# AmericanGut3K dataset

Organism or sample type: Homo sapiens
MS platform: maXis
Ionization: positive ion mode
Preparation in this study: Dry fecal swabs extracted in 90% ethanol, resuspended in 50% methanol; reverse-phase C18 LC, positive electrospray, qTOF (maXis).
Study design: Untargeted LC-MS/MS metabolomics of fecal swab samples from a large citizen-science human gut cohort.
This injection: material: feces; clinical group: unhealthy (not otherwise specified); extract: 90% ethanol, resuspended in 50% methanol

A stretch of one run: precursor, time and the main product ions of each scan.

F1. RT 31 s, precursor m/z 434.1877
127.0869 8
135.0352 6
135.1106 6
185.0781 6
201.0781 9
244.1350 7
269.0132 6
392.1772 9
432.2105 6
434.1875 100

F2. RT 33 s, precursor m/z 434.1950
169.0975 84
201.0692 100
252.0878 44
256.9922 30
305.0603 32
346.1802 30
350.2256 36
375.1714 38
390.1084 35
392.1783 66

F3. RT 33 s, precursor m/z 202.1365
86.0947 18
95.0109 11
96.0790 7
138.1264 14
144.1028 7
156.1128 7
156.1367 100
174.0994 11
183.0618 7
202.1395 42

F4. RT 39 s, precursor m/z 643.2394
265.0505 100
309.9626 80
339.1103 86
378.0270 80
456.1644 91
512.1862 86
525.2758 86
526.9526 97
602.0204 97
634.1008 100

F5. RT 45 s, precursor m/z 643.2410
210.0503 12
217.0817 13
226.0358 12
233.0331 11
361.0266 15
389.1340 12
395.8823 14
595.1366 15
641.7318 20
643.2442 100

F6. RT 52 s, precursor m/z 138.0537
94.0629 5
95.0513 5
105.0424 5
108.0451 7
113.0343 6
120.0373 5
126.0431 59
126.9725 5
135.0483 19
138.0537 100

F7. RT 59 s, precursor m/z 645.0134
117.0527 29
258.9148 36
356.0940 31
416.7693 39
457.0720 39
524.9211 33
527.1114 44
586.0041 34
643.2459 100
645.0200 99

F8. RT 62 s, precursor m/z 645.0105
188.1106 33
246.9996 24
296.0822 30
301.1158 31
333.0912 26
405.3761 26
494.3733 29
602.0150 40
643.2592 73
645.0136 100

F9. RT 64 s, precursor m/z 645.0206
330.9977 25
374.9767 25
431.4446 22
463.2035 25
472.4125 24
612.7134 23
619.1243 23
641.4835 27
643.2482 36
645.0191 100

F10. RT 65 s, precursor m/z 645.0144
159.0651 33
296.1042 39
378.0092 28
381.9225 34
509.5949 34
512.0511 36
517.1387 35
551.5195 36
643.2399 86
645.0126 100

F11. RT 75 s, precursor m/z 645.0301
460.0783 26
466.6879 32
467.0343 36
470.8001 31
488.1263 48
519.4542 31
563.3353 44
602.0315 48
643.1762 46
643.2395 100

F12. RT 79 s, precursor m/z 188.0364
86.0932 12
118.0633 16
119.9521 16
128.1081 19
145.1348 100
145.9332 13
163.9388 25
165.0488 14
170.0609 16
181.9470 35

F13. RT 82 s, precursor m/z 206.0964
115.0506 6
118.0633 13
132.0795 11
144.0782 13
146.0607 40
147.0625 6
170.0557 6
188.0684 100
189.0718 19
206.0942 8

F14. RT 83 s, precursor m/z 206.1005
118.0638 13
132.0803 4
143.0715 4
144.0779 9
146.0568 24
147.0625 7
159.0911 4
170.0552 4
188.0689 100
189.0739 13

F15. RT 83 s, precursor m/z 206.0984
118.0633 6
130.0630 6
132.0799 4
144.0782 7
146.0583 33
147.0623 4
159.0907 7
170.0567 6
188.0702 100
189.0710 9

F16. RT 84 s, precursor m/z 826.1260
160.0928 13
188.0678 21
205.0943 30
206.1007 20
289.9532 12
393.0714 9
558.0236 21
622.0309 100
622.9840 12
623.0350 23

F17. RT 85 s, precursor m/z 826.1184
183.9807 6
188.0704 11
198.0865 6
205.0967 37
411.9673 6
540.0065 14
622.0306 100
623.0109 7
652.4471 7
750.7295 7

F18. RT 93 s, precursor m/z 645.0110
225.0166 20
260.1796 22
300.1318 15
407.9005 19
487.0600 20
496.7564 35
622.0168 19
643.2391 80
643.3055 16
645.0112 100

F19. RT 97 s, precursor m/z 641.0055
241.8981 27
334.9380 25
342.2333 22
373.9675 23
529.5910 26
568.1526 25
602.0252 55
603.0413 23
622.0538 25
641.0087 100

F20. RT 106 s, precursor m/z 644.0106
300.0512 6
302.1523 9
346.0700 7
510.6596 6
543.2897 6
598.6389 8
602.0604 7
618.7145 7
641.0261 19
644.0134 100

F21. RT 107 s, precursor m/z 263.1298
139.0499 2
179.0751 2
241.9952 3
245.0998 2
261.0693 2
261.1302 100

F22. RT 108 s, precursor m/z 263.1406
103.8794 2
130.0838 2
144.9744 2
149.0326 2
189.0675 3
206.9552 3
218.0790 4
241.0842 2
260.9266 3
261.1300 100

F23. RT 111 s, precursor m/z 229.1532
82.0278 4
86.0947 43
116.0687 89
163.9392 5
181.9548 4
196.0778 4
197.0842 4
209.9838 5
211.0975 5
229.1552 100

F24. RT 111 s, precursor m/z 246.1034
84.0811 40
146.0550 61
151.0878 22
152.0954 39
157.0861 35
173.0200 22
188.0683 100
189.0742 24
222.0757 30
246.1065 62

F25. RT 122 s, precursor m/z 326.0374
233.0327 18
260.0266 9
264.0040 13
267.0227 16
279.9910 9
280.0309 9
280.7183 11
308.0331 21
308.1508 11
326.0387 100

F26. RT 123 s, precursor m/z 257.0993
137.0629 12
174.0798 10
203.0859 12
203.1116 12
227.1233 11
230.0088 11
237.2515 11
239.1431 19
240.1534 16
257.0974 100

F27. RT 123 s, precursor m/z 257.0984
110.0707 8
114.0496 7
114.9525 8
146.0201 7
196.9112 6
212.1636 9
219.0674 8
221.0340 6
222.0223 8
257.0974 100

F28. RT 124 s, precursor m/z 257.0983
140.0669 9
158.1075 5
183.1168 5
196.0901 11
201.1031 8
210.0747 5
233.1079 7
235.1449 7
239.1480 8
257.0963 100

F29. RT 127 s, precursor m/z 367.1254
116.0691 6
207.0551 7
251.0748 7
277.0944 12
287.1054 5
300.0638 5
320.1561 7
321.1226 100
322.1253 15
365.1729 5

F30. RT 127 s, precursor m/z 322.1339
84.0004 3
84.0431 3
148.1157 3
164.0446 4
203.0844 6
207.0515 4
261.1261 4
262.1331 9
319.1385 9
320.1391 100

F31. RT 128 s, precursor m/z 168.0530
84.9609 8
126.0414 14
139.0515 21
146.0372 5
147.0379 6
148.0608 14
149.9741 6
155.0479 6
163.0282 5
168.0543 100

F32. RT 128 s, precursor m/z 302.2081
89.0580 30
90.0606 3
133.0847 31
134.0902 3
177.1100 15
195.1211 3
239.1482 4
283.1740 100
284.1778 23
285.1788 3

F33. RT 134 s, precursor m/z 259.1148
96.0434 9
98.0972 10
99.1029 11
116.0688 15
134.0914 9
166.0468 8
188.0237 13
236.0933 10
257.0657 10
259.1142 100

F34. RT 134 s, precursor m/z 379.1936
225.0695 11
235.0317 11
266.1046 11
294.0470 14
311.9718 11
316.1000 14
335.0924 10
356.1066 10
377.1395 47
379.1938 100

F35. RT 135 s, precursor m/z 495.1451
116.0701 10
174.0929 7
223.0653 6
371.9562 7
375.1968 16
394.2011 7
408.2023 9
434.3351 8
492.2462 10
495.1479 100

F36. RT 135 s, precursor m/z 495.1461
101.9469 9
165.0585 12
173.0645 11
189.0441 13
323.1648 21
346.6699 9
375.2070 11
421.0701 9
460.2433 10
495.1519 100

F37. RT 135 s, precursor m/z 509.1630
185.0504 7
203.1191 8
221.0806 10
222.1146 8
387.0821 9
401.0967 9
488.2017 10
507.1671 9
507.2518 10
509.1640 100

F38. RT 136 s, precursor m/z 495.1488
136.0741 7
153.0231 8
169.0505 7
284.1002 7
376.2163 7
486.1551 10
487.1971 9
492.1973 10
493.1535 7
495.1488 100

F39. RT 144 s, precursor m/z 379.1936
119.0542 8
195.0630 8
254.1542 7
287.1005 8
302.6711 8
320.1184 9
339.6790 8
377.1368 24
377.1817 15
379.1934 100

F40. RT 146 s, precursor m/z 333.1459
84.0800 9
159.0435 10
160.0609 6
176.1064 6
180.0783 6
185.1266 6
199.0780 6
287.1323 7
316.1250 7
333.1497 100

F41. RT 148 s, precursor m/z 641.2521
89.0584 13
133.0842 18
134.0888 3
156.0105 8
177.1116 10
221.1382 2
271.0311 11
371.2266 100
372.2311 17
373.2333 4

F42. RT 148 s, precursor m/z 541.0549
108.0426 3
156.0107 48
157.0101 4
271.0305 100
272.0321 17
273.0243 7

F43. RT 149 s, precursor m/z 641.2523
89.0586 10
133.0841 17
156.0095 9
177.1118 8
221.1362 4
271.0300 13
273.0288 2
371.2267 100
372.2289 13
373.2331 3

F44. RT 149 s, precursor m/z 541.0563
108.0427 4
156.0097 35
157.0176 2
271.0305 100
272.0341 16
273.0246 11
459.2744 4
460.2820 2

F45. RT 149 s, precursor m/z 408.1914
349.1823 48
350.1847 5
408.1906 100

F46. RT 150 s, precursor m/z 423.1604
86.0925 5
164.0500 5
171.1193 5
213.1216 5
319.1492 5
363.1572 19
364.1634 7
391.0692 5
421.1668 79
423.1584 100

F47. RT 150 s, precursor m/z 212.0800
84.9581 10
119.0483 8
126.0407 19
139.0543 10
145.0546 10
147.0354 18
161.0611 10
165.0527 8
183.0766 38
212.0768 100

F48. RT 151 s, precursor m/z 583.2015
116.0692 9
144.0642 8
425.4934 7
463.2483 9
464.2505 13
481.2535 16
483.2631 8
567.2804 9
580.3038 7
583.1970 100

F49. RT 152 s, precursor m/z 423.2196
120.0790 9
136.0722 10
210.0784 9
240.9846 9
245.0800 8
297.0744 9
363.1633 29
421.1623 71
421.2030 11
423.2197 100

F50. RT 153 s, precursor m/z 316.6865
116.0705 44
124.1086 29
180.0988 25
198.1126 31
211.1492 24
239.1453 39
275.1653 65
298.6725 63
307.6748 100
308.1877 33

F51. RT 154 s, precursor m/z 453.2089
407.1886 2
451.2144 91
453.2101 100

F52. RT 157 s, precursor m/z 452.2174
393.2086 59
394.2091 10
452.2180 100

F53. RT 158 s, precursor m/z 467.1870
231.0544 3
251.0816 4
275.1090 3
278.1007 4
338.1699 5
407.1893 16
409.2026 3
464.2961 4
465.1947 100
467.1846 54

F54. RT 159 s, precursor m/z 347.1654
120.0805 4
121.0921 4
172.0691 5
187.1444 5
216.1458 4
268.1260 4
286.0706 4
307.2131 4
345.1495 9
347.1656 100

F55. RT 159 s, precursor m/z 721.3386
305.1219 13
305.1600 22
520.1957 12
569.3121 15
571.2356 12
664.1000 17
672.4041 14
701.3561 29
719.2966 12
721.3403 100

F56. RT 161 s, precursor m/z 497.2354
363.1644 1
495.2413 53
497.2354 100

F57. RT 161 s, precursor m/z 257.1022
132.9525 9
138.0303 12
147.0350 21
160.0452 38
182.0569 17
204.0697 14
205.0148 15
235.0894 15
249.0412 14
257.1030 100

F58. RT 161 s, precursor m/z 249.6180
145.0165 18
161.0621 33
163.0291 32
183.0772 20
189.0395 23
205.0913 40
207.0529 37
227.1029 100
228.1079 15
233.0703 39

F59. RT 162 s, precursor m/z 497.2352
437.2329 7
495.2402 100
497.2371 59

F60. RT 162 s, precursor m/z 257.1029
138.0332 16
139.0335 14
147.0365 39
160.0447 39
174.0732 14
178.9994 19
182.0577 34
204.0719 40
249.0403 19
257.1053 100
